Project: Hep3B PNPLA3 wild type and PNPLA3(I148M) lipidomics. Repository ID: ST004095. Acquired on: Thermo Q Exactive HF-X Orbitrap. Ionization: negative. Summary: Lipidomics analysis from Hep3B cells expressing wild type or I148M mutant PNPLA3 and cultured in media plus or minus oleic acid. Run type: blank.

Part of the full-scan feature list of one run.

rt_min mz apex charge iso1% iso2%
18.18 796.591 2.4e4 - - -
18.18 1001.843 2.4e4 - - -
18.18 330.036 2.3e4 - - -
18.18 401.083 2.2e4 - - -
18.18 260.036 1.9e4 - - -
18.19 249.030 3.1e4 - - -
18.19 215.005 2.6e4 - - -
18.19 530.310 2.5e4 - - -
18.19 585.344 2.2e4 - - -
18.19 658.478 2.1e4 - - -
18.19 207.931 1.7e4 - - -
18.21 715.500 2.6e4 - - -
18.21 239.903 2.6e4 - - -
18.21 471.404 2.4e4 - - -
18.21 568.540 2.2e4 - - -
18.21 535.510 2.0e4 - - -
18.21 301.100 2.0e4 - - -
18.21 250.981 1.3e4 - - -
18.22 257.919 2.9e4 - - -
18.24 233.990 3.0e4 - - -
18.24 369.338 2.4e4 - - -
18.24 771.576 2.2e4 - - -
18.24 299.259 2.1e4 - - -
18.24 233.154 1.7e4 - - -
18.27 257.140 2.2e4 - - -
18.27 621.476 2.1e4 - - -
18.27 598.857 1.9e4 - - -
18.27 215.092 1.7e4 - - -
18.27 387.103 1.6e4 - - -
18.28 326.188 3.6e4 - - -
18.28 578.869 2.5e4 - - -
18.28 636.639 2.1e4 - - -
18.28 753.577 2.1e4 - - -
18.28 384.948 1.6e4 - - -
18.28 669.513 1.6e4 - - -
18.30 280.898 2.9e4 - - -
18.30 242.498 2.5e4 - - -
18.30 272.020 2.4e4 - - -
18.30 297.162 2.4e4 - - -
18.30 1019.841 2.4e4 - - -
